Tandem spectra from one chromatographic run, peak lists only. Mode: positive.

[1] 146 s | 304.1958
HIGH, > 40 %:
145.102 110.074 100.081 86.102 74.066
MID, 10–40 %:
233.153 203.141 197.133 187.148 175.122 173.096 169.139 147.118 146.086 143.075 137.111 132.106 130.091 129.108 127.091 125.065 120.086 101.076 84.086 84.049 72.086 70.072
LOW, ≤ 10 %:
113.075

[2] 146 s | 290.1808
HIGH, > 40 %:
189.128 143.123 132.107 86.102
MID, 10–40 %:
244.168 159.080 147.117 136.080 131.086 130.091 129.106 120.086 113.075 110.075 84.086 84.051 74.065 72.087
LOW, ≤ 10 %:
195.091 188.074 187.149 162.060 156.081 146.065 133.109 123.048 115.056 70.072

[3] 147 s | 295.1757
HIGH, > 40 %:
136.080 120.085 86.102
MID, 10–40 %:
182.085 166.092 165.060 147.116 130.091 129.107 110.076 84.086
LOW, ≤ 10 %:
246.184 233.096 209.136 201.129 185.168 167.096 166.065 162.058 155.048 147.050 143.051 141.109 137.066 132.088 123.049 119.054 72.085

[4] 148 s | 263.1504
HIGH, > 40 %:
159.097 144.085 137.065 132.086 120.087 86.102 70.072
MID, 10–40 %:
188.074 171.069 170.064 150.062 146.065 142.071 136.080 133.036 130.072 129.108 117.066 110.077 91.059 84.087 84.051 72.088
LOW, ≤ 10 %:
158.091 156.082 143.075 104.058 87.102

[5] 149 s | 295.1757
HIGH, > 40 %:
136.080 120.085 86.102
MID, 10–40 %:
201.128 182.084 166.090 165.058 147.117 137.063 130.091 129.107 123.048 119.055 110.077 84.086
LOW, ≤ 10 %:
246.185 239.106 211.111 156.082 155.127 147.049 137.082 121.089 107.053 91.058 87.104 72.087 70.071

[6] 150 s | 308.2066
HIGH, > 40 %:
264.211 137.112
MID, 10–40 %:
266.190 265.215 262.194 221.168 220.185
LOW, ≤ 10 %:
290.188 267.194 263.196 246.201 222.200 222.171 205.174 164.134 156.082 150.120 147.118 138.114 136.081 130.091 129.107 128.112 120.086 110.076 86.102 84.086 70.071

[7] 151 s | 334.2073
HIGH, > 40 %:
130.091
MID, 10–40 %:
272.166 233.154 197.133 175.113 173.096 157.102 155.086 136.080 132.107 112.080 102.060 86.101 84.050 74.066
LOW, ≤ 10 %:
243.137 215.142 203.107 201.091 187.149 185.098 169.138 141.071 131.091 129.106 116.075 110.076 84.085

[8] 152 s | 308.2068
HIGH, > 40 %:
264.211 137.112
MID, 10–40 %:
266.190 262.196 221.169 220.184
LOW, ≤ 10 %:
290.190 267.193 265.214 263.198 246.200 222.200 222.173 205.174 202.102 163.128 150.119 150.065 138.115 136.103 136.081 130.092 128.111 110.076 86.101 84.086

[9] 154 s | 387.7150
HIGH, > 40 %:
244.169 132.107
MID, 10–40 %:
331.200 245.173 243.136 239.108 231.100 201.126 197.132 195.080 187.075 184.076 173.097 167.087 159.081 157.101 147.118 141.070 130.091 129.107 116.075 110.075 102.060 87.061 86.102 84.085 84.050 70.071

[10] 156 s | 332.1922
HIGH, > 40 %:
217.123 136.080 132.107 130.091 110.075 86.102 70.071
MID, 10–40 %:
229.158 218.126 201.126 199.113 198.080 195.081 187.113 183.154 173.097 169.100 152.074 147.117 143.122 134.065 131.087 129.106 127.092 116.075 102.060 84.086 72.086

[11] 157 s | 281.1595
HIGH, > 40 %:
193.138 165.059 137.064 136.080 86.103 72.087
MID, 10–40 %:
238.159 192.154 182.085 177.141 176.132 175.126 163.125 147.118 138.068 130.092 129.108 123.048 121.083 120.086 110.076 109.081 107.055 91.060 84.086 70.072
LOW, ≤ 10 %:
225.084 119.052

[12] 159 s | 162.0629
HIGH, > 40 %:
162.059 144.049 116.054 89.044
MID, 10–40 %:
134.064 107.054
LOW, ≤ 10 %:
145.053 135.068 133.057 117.059 106.070 105.050 91.059 90.044 79.060

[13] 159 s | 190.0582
HIGH, > 40 %:
162.059 144.049 116.055
MID, 10–40 %:
134.065
LOW, ≤ 10 %:
163.062 148.044 145.052 135.068 133.057 117.060 107.055 106.069 92.055 89.044

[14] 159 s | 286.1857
HIGH, > 40 %:
225.080 181.054 127.091 70.071
MID, 10–40 %:
282.032 244.011 229.158 214.103 173.099 162.060 156.079 155.085 147.118 144.108 136.079 130.090 129.106 120.087 116.075 110.076 86.102 84.085
LOW, ≤ 10 %:
230.161 210.046 182.056 175.124 153.061 71.076

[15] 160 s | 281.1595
HIGH, > 40 %:
137.064
MID, 10–40 %:
225.079 193.139 181.055 175.128 162.059 136.081 120.086 86.102 84.086
LOW, ≤ 10 %:
279.174 264.164 238.160 179.078 177.143 165.059 163.128 156.079 151.075 147.119 147.095 138.066 130.091 129.107 123.047 121.080 109.082 70.072

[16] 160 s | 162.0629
HIGH, > 40 %:
162.059 144.050 116.054
MID, 10–40 %:
134.065 117.059 107.054 89.044
LOW, ≤ 10 %:
145.052 135.068 133.057 106.070 105.049 95.054 91.059 90.047 79.060

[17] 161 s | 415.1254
HIGH, > 40 %:
162.059
MID, 10–40 %:
208.065 190.054
LOW, ≤ 10 %:
209.068 191.058 163.063

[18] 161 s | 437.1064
HIGH, > 40 %:
230.046
MID, 10–40 %:
282.032 231.049 162.059
LOW, ≤ 10 %:
435.296 300.042 283.035 264.023 256.053 246.011 229.159 208.064 191.074 190.054 163.062 120.086 116.076

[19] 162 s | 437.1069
HIGH, > 40 %:
230.046
MID, 10–40 %:
282.033 231.050 162.060
LOW, ≤ 10 %:
435.276 300.042 283.035 264.022 256.053 231.118 229.158 208.064 191.074 190.053 175.124 163.062 158.102 116.076

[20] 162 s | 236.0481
HIGH, > 40 %:
162.060
MID, 10–40 %:
220.031 144.048 134.064 120.087 86.102
LOW, ≤ 10 %:
228.058 217.996 210.047 208.064 208.015 202.021 192.038 190.053 178.051 166.067 163.062 161.052 148.043 147.119 146.066 136.079 133.058 130.091 116.055 110.074 106.070 84.086

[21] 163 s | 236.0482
HIGH, > 40 %:
162.059
MID, 10–40 %:
228.058 220.033 210.048 163.063 144.049 134.064 120.086 86.101 84.086
LOW, ≤ 10 %:
233.988 226.019 217.992 208.008 205.993 202.021 192.038 174.027 148.043 147.112 146.066 136.082 133.056 130.090 129.108 117.060 116.055 110.076

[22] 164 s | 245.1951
HIGH, > 40 %:
162.059 86.102
MID, 10–40 %:
238.041 228.056 220.031 210.047 144.049 134.064 84.086
LOW, ≤ 10 %:
236.026 226.044 218.020 209.100 202.020 199.095 194.078 192.036 174.027 163.061 155.122 141.107 137.063 116.055 112.117 106.071 85.033 70.073 69.075

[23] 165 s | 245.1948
HIGH, > 40 %:
162.059 86.102
MID, 10–40 %:
238.045 228.058 220.033 210.048 202.021 144.049
LOW, ≤ 10 %:
236.027 226.043 209.098 208.035 192.039 174.028 163.062 155.122 147.117 134.065 132.109 130.091 120.086 116.053 98.068 87.106 85.033 84.088 70.072 69.076

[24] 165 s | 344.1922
HIGH, > 40 %:
229.159 185.097 86.101 70.071
MID, 10–40 %:
342.158 309.146 296.105 267.139 247.112 230.162 213.090 201.130 196.067 187.044 167.086 159.048 156.083 155.122 155.086 141.105 130.089 129.107 125.076 120.086 116.074 110.076 84.088
LOW, ≤ 10 %:
199.188

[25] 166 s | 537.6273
HIGH, > 40 %:
453.063 208.064 162.060
MID, 10–40 %:
471.073 454.067 282.033 264.022 190.054
LOW, ≤ 10 %:
472.076 455.066 330.206 328.191 328.037 300.043 283.033 265.026 246.012 236.043 229.159 215.144 213.129 209.068 191.058 163.063 147.118 136.080 110.077 86.102

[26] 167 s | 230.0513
HIGH, > 40 %:
158.101 143.077
MID, 10–40 %:
168.084 162.059 159.104 157.094 156.085 154.069 146.064 144.086 130.070 86.102
LOW, ≤ 10 %:
211.048 188.075 185.111 170.098 170.065 169.089 167.077 163.061 158.067 158.033 142.070 131.079 120.086 118.069 116.075 84.087

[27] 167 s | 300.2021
HIGH, > 40 %:
141.107 86.102 70.072
MID, 10–40 %:
203.142 169.101 162.061 158.123 157.138 147.117 132.106 130.091 130.070 129.108 120.086 116.076 110.076 84.086
LOW, ≤ 10 %:
226.049 208.008 189.135 175.122 155.120 146.063 142.110 137.061 136.076 119.054 71.073

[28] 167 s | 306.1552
HIGH, > 40 %:
272.175 188.075 175.124 146.065 86.102
MID, 10–40 %:
273.176 266.188 264.211 255.149 244.033 221.108 206.120 205.104 189.079 162.060 159.097 158.094 156.082 136.080 132.086 130.095 129.106 120.086 116.076 110.076 107.053 84.087 70.072

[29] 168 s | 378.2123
HIGH, > 40 %:
234.129 169.137 136.081 120.085 110.076 70.072
MID, 10–40 %:
279.136 231.104 217.102 201.128 197.132 196.067 193.101 188.074 182.087 162.059 159.099 156.084 147.117 146.063 130.091 130.055 129.108 116.075 86.102 84.087 84.049 74.067

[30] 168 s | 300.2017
HIGH, > 40 %:
141.107 86.102 84.086 70.071
MID, 10–40 %:
238.124 210.129 203.145 183.156 169.102 162.058 157.138 155.123 150.066 147.117 136.080 132.106 130.092 129.107 120.086 116.076 110.075 100.057
LOW, ≤ 10 %:
225.104 204.145 189.127 154.067 122.075 72.085

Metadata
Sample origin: Mus musculus
MS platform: impact
Material: feces
Treatment: uninfected control
Health: healthy
Latitude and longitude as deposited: 32.84 N, 117.26 W
Time: day 28 post-infection
Method: LC-MS C18 positive ESI, maXis Impact
Extract: 50% methanol
Infection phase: post
